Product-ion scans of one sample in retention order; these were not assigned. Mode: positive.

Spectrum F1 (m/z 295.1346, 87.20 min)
Abundant (>40%) | 138.0002	179.0264	207.0991	277.1385	277.2120
Less abundant (10-40%) | 109.1008	120.0771	137.0964	145.0910	151.1621	178.9726	180.9162	207.9630	213.0113	221.1146	224.7947	235.0359	237.1091	242.0409	259.2055	275.1468

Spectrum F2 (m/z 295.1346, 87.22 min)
Abundant (>40%) | 277.1737
Less abundant (10-40%) | 179.0651	235.1275	237.1005	259.1546	278.1933
Low abundance (<10%) | 123.0955	137.0313	177.1987	193.1384	195.1840	206.9975	213.0220	221.1400	223.1180	233.1896	236.1369	239.2036	249.0977	253.1541	267.1777

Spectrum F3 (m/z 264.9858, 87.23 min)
Abundant (>40%) | 222.9759	264.9860
Less abundant (10-40%) | 223.9774
Low abundance (<10%) | 221.9919	224.9783	247.2413

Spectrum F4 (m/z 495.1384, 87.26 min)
Abundant (>40%) | 259.0640
Less abundant (10-40%) | 383.1392	439.2017

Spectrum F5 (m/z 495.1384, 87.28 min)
Abundant (>40%) | 259.0049	439.2435
Less abundant (10-40%) | 477.3715
Low abundance (<10%) | 383.1987	413.3100	435.3850	476.3685

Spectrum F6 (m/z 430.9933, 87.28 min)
Abundant (>40%) | 98.9836	104.9917	311.2933
Less abundant (10-40%) | 208.9523	210.9487	312.2964	343.0137
Low abundance (<10%) | 184.9851	361.0220

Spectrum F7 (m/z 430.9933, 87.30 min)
Abundant (>40%) | 311.3184	318.8937	321.0253	348.9998	413.3105
Less abundant (10-40%) | 105.0098	208.9399	237.1068	312.3215	343.1325	370.4384	371.2286	373.1717	412.3496	414.2571
Low abundance (<10%) | 211.0007	259.0453	266.9233	269.1769	273.1385	283.2043	321.9614	324.9140	329.1760	341.0944	342.2836	346.0443	359.0588	361.1829	385.4427	386.3206	387.2144	388.2678	389.2432	395.3781	403.4818

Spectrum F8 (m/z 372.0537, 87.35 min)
Abundant (>40%) | 313.9777
Less abundant (10-40%) | 286.9717	314.9929
Low abundance (<10%) | 289.9746	291.0049	313.2407	354.2508	355.2293

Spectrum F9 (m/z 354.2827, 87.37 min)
Abundant (>40%) | 103.0148	175.0711
Less abundant (10-40%) | 336.2988	337.2791

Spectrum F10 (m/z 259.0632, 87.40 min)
Abundant (>40%) | 156.8525	217.0825	241.1418
Less abundant (10-40%) | 177.0919	185.1471	199.0653	203.1691	212.1482	215.1871	231.2190	240.0875	242.1021
Low abundance (<10%) | 145.1003	149.1360	161.1084	163.1666	173.0871	174.0722	175.1396	200.1171	201.0854	216.1993	223.0898

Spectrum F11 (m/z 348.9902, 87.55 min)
Abundant (>40%) | 331.2431
Less abundant (10-40%) | 261.1748	267.1062	289.1278	291.1579	305.2499	307.1964	330.2772	332.2056
Low abundance (<10%) | 135.0811	179.2073	187.0597	195.0986	233.1293	235.1405	253.2611	275.3122	293.2024	306.0543	308.0182	313.3623	321.3660

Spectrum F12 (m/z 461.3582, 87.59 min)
Abundant (>40%) | 149.0230
Less abundant (10-40%) | 255.1176	443.3558
Low abundance (<10%) | 124.8401	138.0004	195.0979	222.9774	232.9328	262.0842	275.1739	296.8864	319.7887	385.3999	387.2320

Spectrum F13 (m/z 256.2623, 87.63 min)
Abundant (>40%) | 238.2547	239.1925
Less abundant (10-40%) | 196.1524	197.1610	198.1000	214.0625
Low abundance (<10%) | 102.0296	112.0916	124.0665	137.0884	149.0555	160.0196	173.1207	174.0417	175.1175	178.1030	181.1757	182.1836	185.2346	195.1573	203.1411	208.2581	211.1592	220.2616	221.2634	228.1486

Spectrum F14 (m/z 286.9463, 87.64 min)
Abundant (>40%) | 104.9917
Low abundance (<10%) | 177.0670

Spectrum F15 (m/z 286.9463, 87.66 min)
Abundant (>40%) | 104.9042	269.2938
Less abundant (10-40%) | 205.0735	227.0604	228.9485	270.0987
Low abundance (<10%) | 154.9886	177.0832	213.2376	241.2533	244.1107	245.0822	251.1328	259.1325	268.2688

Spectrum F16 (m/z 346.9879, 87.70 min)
Abundant (>40%) | 104.9915	286.9786
Less abundant (10-40%) | 232.9686	233.9794	235.0692	291.0779	296.2216

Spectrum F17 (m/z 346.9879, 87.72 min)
Abundant (>40%) | 329.3149
Less abundant (10-40%) | 186.9123	209.1354	265.0257	287.1040	289.1436	301.2917	303.1680	305.2562	328.2927	330.2227
Low abundance (<10%) | 109.0735	123.1144	132.9871	161.0701	163.1308	191.2265	202.8994	229.2376	231.1047	235.9812	239.2253	249.2338	261.0578	262.0634	263.1286	267.2170	270.2018	274.3275	276.1870	286.0695	288.0110	290.2104	318.2299	345.1725

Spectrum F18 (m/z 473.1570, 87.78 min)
Abundant (>40%) | 195.0353	237.0822	417.2173
Less abundant (10-40%) | 103.0747	104.9919	361.1551
Low abundance (<10%) | 99.9105	143.8578	267.1147	296.9415	305.0890	346.7087	385.2206

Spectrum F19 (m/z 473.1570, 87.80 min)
Abundant (>40%) | 237.0704	417.2839
Less abundant (10-40%) | 413.1994	454.4496	455.4525
Low abundance (<10%) | 195.0168	385.3340	388.3271	389.1545	391.1939	399.3702	414.2779	415.1541	437.4789	456.4117

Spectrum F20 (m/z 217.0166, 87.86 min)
Abundant (>40%) | 157.0556	173.0452	199.1470
Less abundant (10-40%) | 155.0601	175.1320	176.0447
Low abundance (<10%) | 59.0141	111.0952	115.0504	129.0781	157.9586	161.1192	181.0489	198.1837

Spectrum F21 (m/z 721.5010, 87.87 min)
Abundant (>40%) | 184.0728
Less abundant (10-40%) | 400.9993
Low abundance (<10%) | 107.8700	112.0355	140.0654	185.0772	278.0053	356.3242	432.2943	456.6994	605.3346	618.6498	667.0863

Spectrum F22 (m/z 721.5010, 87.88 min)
Abundant (>40%) | 639.4648	661.5486	703.7529
Less abundant (10-40%) | 184.0442	385.3249	465.2618	533.6414	539.4178	547.6664	574.6685	575.4868	589.5263	593.5292	597.6528	607.5263	615.1725	633.7222	636.3162	637.4116	638.6152	662.6763	663.5626	677.5522	685.7273	702.6497	704.5942	713.1194
Low abundance (<10%) | 451.4334	578.2913	581.4964	591.4522	642.7281	647.5432	659.6270	660.7128	679.5392

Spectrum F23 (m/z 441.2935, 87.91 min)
Abundant (>40%) | 441.2995
Less abundant (10-40%) | 381.1459	383.1214	423.3349
Low abundance (<10%) | 123.0132	136.9508	181.0213	185.1034	208.8336	227.0847	237.1827	251.1482	253.1107	255.1272	259.0929	267.0434	283.2202	301.2263	309.1895	311.1171	315.1277	339.0574	353.2691	356.1325	357.1336	359.1798	360.1254	367.2126	368.9628	379.4545	382.1850	385.2115	399.2882	405.2260	422.7048	424.1617

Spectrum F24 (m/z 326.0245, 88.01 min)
Abundant (>40%) | 266.0050	266.9883
Less abundant (10-40%) | 224.9780
Low abundance (<10%) | 223.9773

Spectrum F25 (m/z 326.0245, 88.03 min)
Abundant (>40%) | 265.9638
Less abundant (10-40%) | 265.0763	267.0391	284.1356	307.2165	308.2014	309.1533
Low abundance (<10%) | 244.0056	252.1531	268.0920	283.2670	291.2601

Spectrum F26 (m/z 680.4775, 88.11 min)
Abundant (>40%) | 620.4757	623.2220	624.4985	662.6087	663.5466
Less abundant (10-40%) | 595.0629	596.0269	598.5806	599.3764	606.5295	619.7905	621.4052	622.2941	636.7125	637.8781	645.0980
Low abundance (<10%) | 303.3179	428.3702	466.3348	480.0818	486.1416	493.3001	501.1429	516.2590	521.4611	523.2100	535.5394	557.4719	564.0153	567.4318	576.7680	608.4080	626.2579	651.5440	661.7436	670.9073

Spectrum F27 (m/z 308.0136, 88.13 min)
Abundant (>40%) | 248.1271	266.9508	289.2760	290.2428	291.2326
Less abundant (10-40%) | 178.0827	222.9467	224.1308	247.1524	249.0594	250.1515	264.1756	266.1818	272.1182	280.2693
Low abundance (<10%) | 123.1009	150.1217	163.9546	167.1246	168.0914	191.1399	204.0815	210.1431	220.1166	221.1063	234.2364	236.2330	246.1418	251.0715	252.1051	254.0892	262.2353	265.1639	271.2460	273.2336	275.1624

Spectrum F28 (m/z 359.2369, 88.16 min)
Abundant (>40%) | 299.0651	341.2693
Less abundant (10-40%) | 177.0348	179.0566	213.1682	271.2848	274.0467	301.2260	315.2799	317.1610	323.2432	342.1888
Low abundance (<10%) | 163.0766	175.0007	197.1399	199.0290	211.1248	219.1739	229.2251	231.1944	238.1317	253.2425	255.1537	257.0393	260.0028	265.2128	275.0647	277.1567	297.1289	300.0530	303.2252	313.1938	316.1912	331.2473	340.3646	351.8991

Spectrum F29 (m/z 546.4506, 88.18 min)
Abundant (>40%) | 528.5336	529.4755
Less abundant (10-40%) | 447.4825	461.2195	465.1921	485.7204	486.6823	488.2678	489.3229
Low abundance (<10%) | 178.1017	382.0128	383.1910	403.2917	458.5348	462.1089	487.4236	503.0881	504.3477	510.3190	511.3779	527.7855	537.9345

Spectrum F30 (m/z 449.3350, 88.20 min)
Abundant (>40%) | 389.1917	431.3585
Less abundant (10-40%) | 141.0163	142.0562	289.2226	290.1279	291.1412	361.2387	367.0850	391.0589	403.3146	432.3284
Low abundance (<10%) | 85.0246	99.0478	100.0640	143.1250	176.9992	277.1342	287.1489	307.2994	308.2288	309.1779	347.1843	349.3734	364.0535	365.1886	367.8851	375.3395	392.2346	405.3260	406.2117	407.3290	413.3389	417.4235	433.2039	440.3694

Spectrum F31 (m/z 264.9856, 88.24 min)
Abundant (>40%) | 222.9759	264.9860
Less abundant (10-40%) | 223.9775
Low abundance (<10%) | 221.9920	224.9783	247.2411

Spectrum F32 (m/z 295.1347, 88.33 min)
Abundant (>40%) | 277.1651
Less abundant (10-40%) | 179.0694	207.0654	235.0909	237.0397	278.0750
Low abundance (<10%) | 123.0295	149.0923	192.9925	211.1593	217.1932	221.1934	223.1462	249.1561	251.1086	253.1619	259.2140	267.2679	276.2135

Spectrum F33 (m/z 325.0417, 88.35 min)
Abundant (>40%) | 265.0445	307.2324
Less abundant (10-40%) | 243.0482	266.0157	267.1206	306.2492
Low abundance (<10%) | 181.0616	193.0791	209.2224	223.1231	237.1199	251.2378	263.2439	268.1754	279.2860	283.2022	289.2850	308.2151

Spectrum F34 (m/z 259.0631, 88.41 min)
Abundant (>40%) | 216.9876	241.1908
Less abundant (10-40%) | 156.9080	177.0334	198.2400	199.1519	201.1174	215.1084	216.0866	242.1808
Low abundance (<10%) | 99.1115	149.1762	169.0768	172.1567	173.1088	189.0488	199.9917	203.1568	205.2049	213.1534	217.9785	223.2553	226.1942	230.2631	231.1146	240.2378

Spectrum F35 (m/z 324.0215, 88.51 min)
Abundant (>40%) | 264.0125	265.0503	305.2004	306.1916
Less abundant (10-40%) | 179.0952	180.0083	239.0738	263.3111	266.0574	278.1533	280.1115	289.3040	307.2492
Low abundance (<10%) | 139.1814	170.0837	171.1125	182.9756	197.1561	207.1943	209.1649	210.1028	212.1529	235.1440	236.1429	236.9768	246.2394	250.1485	252.1187	261.1905	262.1553	277.2497	279.2726	282.1459	288.2432	295.2549	296.3082

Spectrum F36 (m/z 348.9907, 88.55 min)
Abundant (>40%) | 331.2982
Less abundant (10-40%) | 266.9762	289.0215	291.1575	313.2507	330.3424
Low abundance (<10%) | 99.0272	109.0611	181.1628	187.0475	195.0960	209.1839	235.1898	247.2709	251.2204	275.2861	287.3401	290.0984	303.3451	305.3630	306.2317	307.2833	308.2242	321.2812	332.2987

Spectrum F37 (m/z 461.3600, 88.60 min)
Abundant (>40%) | 149.0228
Less abundant (10-40%) | 222.9758	255.1193	401.2459
Low abundance (<10%) | 123.1163	126.1163	132.8571	147.0054	157.0900	185.8474	260.1335	260.8936	274.1297	372.6510	409.4235

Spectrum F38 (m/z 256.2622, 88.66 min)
Abundant (>40%) | 238.1385	239.1289
Less abundant (10-40%) | 181.0867	196.0852	198.0602	210.1188	214.0523	215.0185	220.2220	221.1679	228.1573
Low abundance (<10%) | 102.0054	113.0070	123.0675	137.0418	142.0306	144.0533	156.0772	165.1781	167.1429	169.0823	170.1067	178.0773	180.0776	184.0654	185.1739	192.1761	194.0826	195.0185	199.0191	203.1143	222.1933	227.2194

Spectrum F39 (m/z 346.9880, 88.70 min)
Abundant (>40%) | 287.1180	329.1602
Less abundant (10-40%) | 163.1904	186.9535	203.0932	205.0160	231.1817	261.2867	263.2192	265.0660	277.2705	289.0919	291.1739	301.3024	303.3058	305.1774	328.3742	330.2821
Low abundance (<10%) | 136.9991	169.1064	178.9900	193.1377	195.0716	217.1248	219.1982	225.1913	245.1305	249.0520	262.0672	283.2142	285.2715	288.0379	290.2947	299.2030	312.2987	318.6938

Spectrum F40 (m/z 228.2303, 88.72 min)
Abundant (>40%) | 128.0478	168.0184	170.0705	186.0489	210.0721	211.1019
Less abundant (10-40%) | 114.1527	169.1416	182.0714	186.9672	192.1587	193.0621
Low abundance (<10%) | 100.0538	102.0532	125.0450	139.1006	147.1092	152.0703	173.9855	183.1614	187.9225	194.1729	196.1676	201.1419	212.2220

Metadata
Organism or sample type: Homo sapiens
Instrument: LTQ Orbitrap Velos
Sample: time: 7 hours; treatment: MERS-CoV delta4b mutant infection; method: lipidomics, positive mode; material: Calu-3 2B4 cells
Project: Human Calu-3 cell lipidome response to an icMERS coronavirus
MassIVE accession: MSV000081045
